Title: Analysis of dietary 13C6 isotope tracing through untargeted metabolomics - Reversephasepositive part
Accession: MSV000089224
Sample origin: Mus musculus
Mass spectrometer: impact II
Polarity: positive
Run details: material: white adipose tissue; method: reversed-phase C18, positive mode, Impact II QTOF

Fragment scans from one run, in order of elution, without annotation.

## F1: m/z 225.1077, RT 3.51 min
145.9299	100
163.9400	43
56.9426	24
72.9363	22
55.9338	19
100.9324	17
141.9590	16
97.9690	15
143.9589	12
124.9667	12
128.9513	12
118.9420	12
186.9561	10
114.9706	9

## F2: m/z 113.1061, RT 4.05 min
88.0041	100
87.0039	70
97.0095	50
57.9344	46
78.9990	39
89.0023	36
72.9372	32
79.9970	31
77.9986	31
55.9341	24
59.9299	24
82.9972	20
98.0015	16
83.9972	13

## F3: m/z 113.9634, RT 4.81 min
88.0045	100
57.9348	84
78.9987	57
97.0094	43
89.0013	43
98.0009	39
59.9298	38
72.9368	29
79.9964	29
84.9943	23
83.9964	19
106.0153	13
55.9335	11
74.9367	10

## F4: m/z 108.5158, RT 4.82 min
87.0038	100
88.0039	95
77.9982	69
57.9345	46
55.9342	40
78.9989	33
97.0088	30
82.9965	29
96.0093	27
81.9369	24
72.9369	23
83.9964	15
68.9927	12
98.0011	11

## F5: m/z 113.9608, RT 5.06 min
88.0043	100
57.9342	60
89.0020	60
97.0094	58
59.9301	47
78.9985	46
79.9971	43
72.9371	28
83.9966	20
55.9343	17
98.0026	16
84.9950	10
93.0004	9
107.0129	8

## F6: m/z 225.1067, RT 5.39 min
145.9299	100
163.9402	52
55.9347	32
56.9420	28
72.9371	22
100.9323	22
186.9559	14
101.9413	11
97.9700	11
117.9353	10
141.9574	10
71.9290	10
99.9686	9
114.9706	9

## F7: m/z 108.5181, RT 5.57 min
87.0041	100
88.0038	86
77.9985	61
57.9345	54
78.9984	49
97.0098	41
55.9341	36
72.9372	29
81.9371	22
68.9931	19
82.9963	17
98.0008	14
96.0084	14
83.9966	11

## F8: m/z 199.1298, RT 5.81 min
72.9371	100
117.9342	58
128.9503	45
55.9342	42
124.9662	41
114.9714	37
96.9611	29
71.9291	26
135.9458	25
158.9609	16
89.9399	16
114.9554	9
90.9476	9
126.9575	8

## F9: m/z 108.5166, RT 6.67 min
88.0043	100
78.9988	72
57.9347	66
87.0036	52
97.0092	42
77.9987	38
55.9343	26
98.0000	17
83.9964	16
72.9367	15
82.9960	13
81.9372	12
68.9932	11
93.0024	10

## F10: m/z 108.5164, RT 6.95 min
88.0039	100
57.9348	68
78.9986	50
87.0040	36
97.0094	32
77.9982	27
83.9969	24
98.0001	20
55.9345	20
82.9963	10
81.9366	8
98.9605	8
93.0024	8
106.0145	8

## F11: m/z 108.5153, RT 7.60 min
88.0042	100
57.9346	77
78.9988	60
97.0093	52
87.0041	27
97.9998	24
77.9987	21
83.9964	16
55.9341	9
89.0015	8
93.0019	7
106.0152	6
82.9960	6
98.9612	6

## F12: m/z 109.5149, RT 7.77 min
88.0040	100
57.9346	67
78.9988	57
97.0094	48
83.9967	26
89.0020	26
59.9300	26
98.0016	22
87.0041	18
79.9965	17
77.9990	10
93.0018	9
98.9976	8
106.0146	8

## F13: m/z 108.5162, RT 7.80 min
88.0040	100
57.9347	72
78.9988	54
97.0092	39
83.9969	20
98.0005	20
77.9983	14
89.0018	13
87.0042	13
93.0017	9
106.0144	8
55.9340	7
82.9963	6
98.9608	6

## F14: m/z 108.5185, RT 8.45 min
88.0042	100
57.9346	75
78.9988	52
97.0093	43
97.9998	24
83.9963	21
87.0039	11
89.0018	10
106.0149	7
79.9970	7
77.9990	7
98.9604	6
93.0018	6
59.9299	5

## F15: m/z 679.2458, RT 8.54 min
365.1362	100
337.1047	47
366.1390	16
338.1095	11

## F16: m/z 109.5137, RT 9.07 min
88.0040	100
78.9988	66
97.0095	43
57.9346	42
89.0018	31
83.9967	27
98.0011	25
79.9965	20
59.9300	14
84.9942	10
93.0019	9
98.9977	8
98.9610	6
87.0039	5

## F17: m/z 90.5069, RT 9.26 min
57.9348	100
59.9304	40
88.0042	33
78.9989	14
79.9959	10
86.9407	10
83.9969	9
65.9915	8
71.9408	8
74.9368	7
89.0009	7
70.9889	7
84.9455	6
55.9342	6

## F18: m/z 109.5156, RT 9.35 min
88.0042	100
57.9347	90
78.9989	56
97.0094	48
89.0020	35
83.9968	29
59.9302	28
98.0014	28
79.9968	17
84.9943	8
106.0151	8
93.0021	8
98.9615	7
98.9979	7

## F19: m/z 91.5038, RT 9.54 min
57.9346	100
59.9301	46
88.0043	25
78.9990	15
67.0214	11
71.0296	10
61.9280	9
84.9447	8
74.9975	7
89.0031	7
65.9928	7
76.9334	7
62.0229	5

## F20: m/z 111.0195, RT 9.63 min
88.0040	100
57.9345	91
78.9988	68
97.0092	49
89.0018	36
59.9299	33
83.9969	25
79.9964	24
98.0018	24
98.9978	9
98.9613	9
106.0148	7
84.9941	7
93.0015	6

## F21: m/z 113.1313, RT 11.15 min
88.0043	100
57.9347	82
78.9988	67
97.0095	53
59.9300	39
89.0016	38
79.9966	32
83.9965	27
98.0022	25
60.0444	16
106.0148	11
90.0006	10
98.9980	9
98.9604	8

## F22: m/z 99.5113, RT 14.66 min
88.0038	100
78.9987	74
57.9345	68
97.0093	44
89.0023	33
83.9963	29
59.9301	28
98.0014	26
79.9965	25
74.9374	23
84.9942	16
70.0127	14
93.0020	11
76.9328	8

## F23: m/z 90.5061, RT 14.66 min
57.9346	100
59.9300	38
88.0043	21
78.9987	10
89.0019	10
83.9963	6
84.9451	5
61.9278	4

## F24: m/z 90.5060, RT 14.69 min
57.9345	100
59.9299	40
88.0040	21
78.9989	9
84.9454	7
74.9974	5
61.9275	5
83.9375	5
89.0022	5
79.9963	5
65.9918	5

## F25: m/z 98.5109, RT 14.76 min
88.0037	100
57.9345	81
78.9985	59
97.0091	54
87.0036	47
59.9302	34
83.9969	32
89.0019	28
55.9340	23
77.9984	21
74.9375	19
56.9646	18
79.9959	18
72.9361	16

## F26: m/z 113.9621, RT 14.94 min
88.0039	100
57.9345	65
89.0017	54
72.9367	52
78.9987	51
97.0089	42
59.9300	40
83.9965	21
79.9965	20
55.9343	18
84.9943	13
98.0043	13
98.9983	10
93.0013	9

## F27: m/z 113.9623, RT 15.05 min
72.9369	100
88.0040	75
78.9988	49
89.0021	47
97.0095	37
57.9347	32
79.9964	25
59.9300	23
55.9340	22
83.9964	18
84.9949	13
93.0020	10
113.9635	9
98.0029	8

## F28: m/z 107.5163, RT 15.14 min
87.0037	100
77.9984	66
55.9342	37
82.9964	30
72.9367	27
81.9371	25
96.0091	16
68.9932	12
99.9473	11
86.0062	8
96.9994	6
77.0007	5

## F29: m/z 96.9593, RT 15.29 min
87.0039	100
77.9985	98
55.9340	71
72.9371	58
81.9374	41
56.9419	22
82.9968	19
88.0034	17
71.0288	15
57.9346	12
71.9284	10
72.0274	10
86.0053	8
62.0237	7

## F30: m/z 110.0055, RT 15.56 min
87.0039	100
77.9984	61
55.9343	35
82.9966	29
81.9371	22
72.9370	19
96.0090	16
88.0040	13
57.9349	12
99.9476	12
68.9931	10
78.9989	8
97.0088	8
86.0063	8

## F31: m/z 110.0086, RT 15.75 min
87.0039	100
77.9983	56
55.9344	36
88.0043	33
96.0098	25
82.9966	24
72.9369	24
81.9370	23
57.9346	20
68.9929	13
89.0020	13
99.9476	11
78.9986	10
97.0079	8

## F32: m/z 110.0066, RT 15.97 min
87.0038	100
77.9987	77
55.9342	34
72.9370	32
78.9991	31
88.0040	25
82.9965	25
81.9373	24
57.9349	23
96.0094	19
89.0023	15
97.0087	11
98.0015	11
59.9299	7

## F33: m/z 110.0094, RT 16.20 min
87.0036	100
77.9985	47
55.9340	42
88.0040	34
57.9347	24
72.9368	22
96.0088	19
82.9962	19
81.9378	17
78.9984	16
99.9482	13
97.0083	12
97.9999	11
83.9976	9

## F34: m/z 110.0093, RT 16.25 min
87.0042	100
77.9990	64
72.9376	36
55.9344	36
89.0014	30
82.9961	27
81.9373	22
96.0094	21
88.0038	21
57.9344	19
97.0090	17
68.9935	16
78.9985	16
77.0009	14
